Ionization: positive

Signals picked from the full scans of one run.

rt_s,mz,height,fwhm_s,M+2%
382,693.275,1.8e2,4,14
395,397.039,3.5e2,3,-
408,184.985,1.8e2,139,-
414,115.964,4.1e2,422,48
425,163.036,5.7e2,5,-
427,143.959,2.4e2,521,-
440,435.114,1.4e2,5,-
447,220.166,4.6e2,5,-
447,277.238,2.6e2,5,-
447,221.174,2.2e2,6,-
470,138.979,1.6e2,520,-
481,521.114,3.1e2,9,39
481,408.988,2.0e2,10,44
491,477.223,1.9e3,12,40
498,234.096,2.6e2,10,-
523,112.015,2.1e2,9,-
539,149.023,1.3e2,17,-
547,177.053,2.2e2,16,-
554,288.287,1.7e2,22,-
566,112.015,2.4e2,3,-
587,100.507,5.5e2,546,-
596,184.985,1.6e2,167,-
603,337.232,1.7e2,26,-
606,253.214,1.7e2,25,-
627,112.015,1.9e2,22,-
657,456.672,1.9e2,26,-
696,184.984,1.6e2,95,-
729,659.224,1.4e2,30,-
729,657.225,3.8e2,29,-
730,673.236,3.0e2,4,-
730,675.228,1.9e2,13,-
730,689.255,1.6e2,16,-
731,658.222,2.1e2,14,-
732,673.244,2.8e2,8,-
736,674.241,1.5e2,11,-
740,673.253,2.7e2,14,-
742,111.016,5.3e2,42,-
742,112.016,2.3e2,11,-
743,613.411,1.4e2,22,-
746,638.270,1.4e2,26,-
752,658.224,1.9e2,16,-
752,675.228,1.5e2,16,-
752,674.241,1.4e2,6,-
752,673.246,2.6e2,5,-
752,243.883,1.3e2,50,-
763,149.022,2.8e2,30,-
769,828.505,2.9e2,23,-
769,829.497,2.0e2,23,-
769,759.461,1.9e2,11,-
770,833.459,3.6e2,23,23
770,677.386,1.5e2,13,-
770,613.410,1.9e2,31,-
771,529.352,1.4e2,26,-
772,499.339,1.4e2,24,-
776,759.463,1.7e2,15,-
785,677.382,1.5e2,7,-
785,775.458,1.8e2,25,-
786,597.410,1.9e2,27,-
787,677.387,1.5e2,10,27
787,757.449,2.1e2,26,-
787,842.523,2.0e2,11,-
788,847.478,2.6e2,8,-
788,515.333,2.5e2,24,-
788,432.197,1.5e2,23,-
797,640.282,1.9e2,45,-
802,657.287,2.7e2,31,-
802,673.283,1.9e2,30,-
803,656.279,1.4e2,16,-
805,639.277,3.7e2,31,-
806,449.209,1.5e2,19,-
807,448.209,2.8e2,18,-
807,613.418,1.6e2,6,-
807,627.427,1.9e2,21,-
809,613.410,1.5e2,11,-
809,471.204,1.5e2,20,-
809,671.275,1.4e2,37,-
810,470.205,2.6e2,21,-
810,559.395,1.6e2,20,-
811,541.385,2.0e2,21,-
812,655.274,2.6e2,30,-
812,687.285,1.4e2,21,-
813,469.276,2.9e2,19,-
813,689.280,1.6e2,29,-
813,376.162,1.5e2,20,-
813,513.352,8.1e2,19,-
813,375.163,3.0e2,20,-
813,627.432,1.5e2,5,-
814,532.366,1.5e2,12,-
814,599.414,1.5e2,19,-
814,693.417,1.5e2,20,-
815,607.254,2.8e2,19,15
815,613.417,1.4e2,10,-
818,645.432,2.7e2,18,-
818,856.536,2.6e2,11,-
820,861.491,3.9e2,12,23
820,857.538,1.6e2,11,-
827,715.399,3.8e2,19,-
828,531.364,3.9e2,21,9
828,655.278,1.4e2,6,-
828,716.403,1.7e2,19,-
832,280.259,1.6e2,7,-
833,280.261,1.6e2,27,-
839,875.507,1.9e2,14,28
841,615.406,2.7e2,15,-
844,813.515,2.8e2,25,-
844,777.472,1.5e2,9,-
844,840.541,1.4e2,9,-
845,461.322,2.9e2,14,-
845,605.365,2.8e2,14,-
845,623.381,1.8e2,16,-
845,833.433,1.6e2,24,-
845,817.465,7.0e2,26,16
845,812.512,5.1e2,25,-
846,802.476,2.4e2,17,-
848,627.456,1.7e2,25,-
849,513.239,1.5e2,22,-
849,777.476,1.4e2,14,-
849,743.469,2.5e2,21,-
849,761.477,2.1e2,22,-
850,600.410,3.3e3,12,13
850,617.416,6.1e2,15,-
850,581.409,5.1e2,21,-
850,583.413,4.9e2,9,-
850,501.352,3.4e2,18,-
850,418.198,1.8e2,42,-
850,565.402,1.4e2,7,-
851,599.410,1.3e3,14,-
851,645.401,1.6e2,18,-
852,633.411,5.9e2,15,-
852,796.517,2.3e2,21,-
852,616.409,5.7e2,16,-
852,801.473,4.5e2,37,-
852,663.407,1.6e2,18,48
852,317.208,1.5e2,15,-
853,615.406,5.5e2,17,-
853,598.402,1.7e2,6,-
853,1007.549,1.4e2,23,21
853,383.254,2.2e2,16,-
854,618.421,2.5e2,15,-
854,573.388,1.5e2,16,-
854,835.414,1.5e2,15,39
855,634.415,2.7e2,16,-
855,815.448,1.5e2,19,-
856,778.532,5.7e2,38,-
856,487.339,2.8e2,13,-
858,598.402,1.5e2,5,-
863,655.273,3.3e2,13,19
866,653.260,1.8e2,11,-
872,256.260,4.3e2,14,-
872,799.457,3.1e2,12,-
872,597.410,2.9e2,11,-
872,600.421,2.8e2,14,-
874,617.418,2.5e2,15,-
874,581.415,1.7e2,19,-
874,598.411,1.4e2,9,-
881,261.242,3.6e2,12,-
881,743.432,6.0e2,11,16
881,541.382,5.6e2,6,10
882,263.250,1.8e3,13,-
882,220.163,8.9e2,12,-
882,262.497,5.2e2,10,-
882,541.385,4.9e2,11,11
882,221.173,3.7e2,12,-
882,277.239,2.7e2,12,-
882,264.263,2.2e2,12,-
882,262.634,1.1e3,10,-
882,262.717,9.2e2,11,-
882,559.395,3.1e2,11,-
884,615.413,2.7e2,23,-
884,292.228,1.8e2,12,-
884,222.182,1.8e2,13,-
884,799.456,3.5e2,10,-
890,270.276,1.8e2,5,-
892,783.462,3.7e2,8,-
893,282.266,2.0e3,18,-
893,283.280,6.3e2,16,-
895,829.506,1.5e2,6,-
896,845.497,3.1e2,5,-
896,829.516,1.6e2,8,-
897,627.463,3.0e2,6,-
897,643.251,2.1e2,8,17
897,513.239,1.9e2,5,-
898,991.553,1.5e3,13,20
898,986.599,1.0e3,12,25
898,624.280,3.1e2,13,-
898,504.236,2.9e2,5,-
898,1007.528,2.6e2,12,32
898,505.234,1.9e2,5,-
898,673.428,1.8e2,7,-
898,951.566,1.5e2,9,-
898,691.441,1.4e2,17,-
898,933.553,1.8e2,9,29
898,989.558,1.4e2,14,-
898,628.468,1.3e2,5,-
899,529.383,7.0e2,10,14
899,771.500,4.0e2,14,-
899,1240.523,2.7e2,11,-
900,687.266,5.9e2,11,-
900,689.281,2.3e2,12,-
900,652.255,1.5e2,11,-
900,671.269,7.0e2,11,-
900,1257.524,3.8e2,9,-
900,703.260,2.6e2,11,-
900,656.281,2.2e2,11,-
901,653.258,1.1e3,11,-
901,1244.536,6.6e2,9,-
901,635.249,4.4e2,10,-
901,637.263,1.1e3,10,21
901,669.254,8.6e2,11,-
902,622.248,1.2e4,8,-
902,621.990,6.3e3,6,-
902,621.855,5.2e3,7,-
902,623.272,2.9e3,11,-
902,501.349,2.0e3,8,9
902,621.643,1.2e3,7,-
902,581.414,1.2e3,8,-
902,636.256,4.8e2,10,-
902,619.254,2.3e2,9,-
902,307.224,2.2e2,8,-
902,409.194,2.1e2,10,-
902,1241.520,9.5e3,9,27
902,599.423,1.3e3,8,-
902,655.274,5.9e2,11,-
902,513.354,3.6e2,8,-
902,1399.753,3.4e2,7,44
902,663.409,3.3e2,8,-
902,725.462,2.4e2,9,-
902,789.466,2.3e2,5,-
902,880.565,2.1e2,8,-
902,531.368,2.1e2,7,16
902,685.254,1.9e2,12,-
902,1259.531,1.4e2,8,-
902,487.339,1.4e2,9,-
903,743.469,1.3e3,8,-
903,761.482,5.5e2,9,18
903,541.384,2.4e2,10,-
903,879.556,2.3e2,8,-
903,1245.537,2.0e2,9,-
903,610.454,1.8e2,4,-
903,519.366,1.7e2,9,-
903,620.253,3.5e3,13,-
903,824.548,7.4e2,9,18
903,885.441,1.6e2,5,-
904,645.401,4.3e2,9,-
904,112.015,1.6e2,32,-
905,801.468,3.0e3,9,-
905,810.528,9.4e2,10,21
905,790.447,1.6e2,5,-
905,792.510,1.5e2,6,-
905,822.532,1.5e2,4,-
905,796.514,2.3e3,9,18
905,600.424,6.5e2,10,-
905,615.417,2.0e2,9,-
905,597.412,1.8e2,7,-
905,715.402,1.5e2,9,-
905,514.355,1.4e2,4,-
906,817.448,4.8e2,10,28
907,863.554,1.4e2,11,-
907,611.463,9.5e2,13,16
907,616.417,1.4e2,12,-
908,799.461,5.9e2,8,-
908,975.561,5.2e2,10,21
908,794.520,5.7e2,8,-
908,808.547,2.9e2,7,-
908,792.488,2.1e2,5,-
909,745.483,1.2e3,8,15
909,583.426,3.2e3,9,10
909,785.475,2.5e3,5,16
909,780.522,4.4e2,6,-
909,727.476,4.1e2,8,-
909,401.197,2.7e2,5,-
909,759.436,2.0e2,5,-
909,402.195,1.5e2,5,-
910,769.506,1.6e2,4,-
910,815.475,1.6e2,4,-
911,774.511,1.5e2,8,-
912,829.503,7.7e2,8,21
912,845.495,6.4e2,7,18
912,840.542,4.1e2,11,20
912,624.283,3.4e2,10,-
912,668.281,2.0e2,6,-
913,669.285,9.9e2,7,16
913,974.549,3.7e2,9,-
914,627.460,2.6e2,11,-
914,702.465,2.6e2,10,-
914,589.239,8.1e2,8,-
914,717.391,1.7e2,3,-
915,792.511,3.7e2,8,-
915,768.521,1.7e2,4,-
915,599.425,1.4e3,14,16
915,778.512,1.0e3,8,-
915,761.478,1.0e3,7,16
915,609.447,6.1e2,9,-
915,806.537,3.8e2,7,-
915,789.460,3.1e2,7,-
915,968.590,1.9e2,9,-
915,515.349,1.7e2,3,-
915,617.417,1.5e2,14,-
915,752.456,1.4e2,3,-
916,783.458,3.3e3,7,-
916,581.411,3.0e3,7,-
916,796.514,2.8e3,7,-
916,973.544,6.2e2,9,-
916,743.468,6.0e2,7,-
916,799.446,5.7e2,7,-
916,798.510,5.0e2,7,-
916,770.460,2.3e2,6,-
916,663.404,2.3e2,8,32
916,409.194,2.2e2,8,-
916,862.543,2.1e2,6,-
916,715.399,1.9e2,9,84
916,791.422,1.9e2,8,-
916,789.934,1.7e2,7,-
916,822.526,1.6e2,7,-
916,730.406,1.5e2,6,-
916,594.272,3.7e3,8,4
916,801.468,3.2e3,7,14
916,501.352,8.3e2,7,17
916,817.445,6.3e2,7,29
916,645.397,2.7e2,7,-
916,641.262,2.1e2,8,-
916,725.453,1.7e2,7,-
916,767.488,1.6e2,8,-
916,531.364,1.4e2,8,30
916,591.252,1.4e2,11,-
916,555.365,1.4e2,9,-
917,593.257,7.8e3,6,-
917,519.370,2.4e2,6,-
917,793.513,2.0e2,8,-
917,863.549,1.6e2,5,-
917,276.265,1.4e2,9,-
917,513.349,1.4e2,9,-
917,797.518,1.3e3,7,-
917,625.265,2.2e2,9,-
917,735.398,1.5e2,8,-
918,592.262,1.6e3,9,-
918,757.409,2.0e2,8,-
918,775.423,2.2e2,8,-
919,768.532,1.9e2,3,-
920,585.439,1.6e2,8,-
921,780.518,2.1e2,17,-
922,799.478,3.8e2,5,-
923,815.483,4.1e3,7,15
923,810.529,2.2e3,7,15
923,831.464,4.5e2,7,28
923,613.444,3.4e2,7,-
923,893.569,1.9e2,6,-
923,794.505,1.8e2,5,-
923,1005.569,1.6e2,7,-
923,838.564,3.7e2,6,22
923,823.469,1.7e2,4,-
923,749.406,1.6e2,8,-
923,469.274,1.4e2,8,-
924,789.444,3.4e2,5,-
924,744.435,1.6e2,4,-
924,822.512,1.8e2,6,-
926,745.459,2.4e2,3,-
927,271.271,4.2e2,8,-
927,779.522,2.4e2,12,-
928,783.460,1.3e3,6,-
928,799.461,2.6e2,2,-
928,806.528,1.3e2,4,-
933,589.478,3.7e2,23,-
933,789.484,1.5e2,12,-
934,773.512,6.9e2,12,17
934,768.555,4.5e2,12,-
934,633.410,2.3e2,7,-
934,615.400,2.1e2,5,-
934,435.284,1.4e2,6,-
934,383.254,2.3e2,7,-
934,317.208,2.1e2,7,-
935,600.414,6.1e2,7,20
935,617.416,6.0e2,7,-
935,599.412,3.8e2,7,-
935,590.482,1.5e2,28,-
936,796.548,1.7e2,4,-
936,616.407,1.7e2,8,-
936,811.534,1.5e2,5,-
936,181.120,1.5e2,7,-
937,827.491,2.9e2,5,-
937,822.535,1.7e2,7,-
938,794.568,3.9e2,10,-
939,985.563,1.5e2,14,28
939,615.492,4.8e2,11,-
939,601.435,2.0e2,5,-
940,803.486,1.6e3,6,18
940,819.464,2.9e2,6,-
940,583.426,1.9e2,9,-
940,799.529,9.6e2,9,-
940,503.368,2.7e2,5,17
940,717.415,1.5e2,5,-
940,826.558,1.3e2,5,-
941,669.286,1.4e3,6,14
941,798.531,1.1e3,5,-
941,668.279,4.4e2,6,-
941,745.480,1.6e2,5,38
941,801.499,2.4e2,8,-
943,993.570,2.3e2,8,23
943,821.491,1.4e2,4,-
943,988.615,1.4e2,9,23
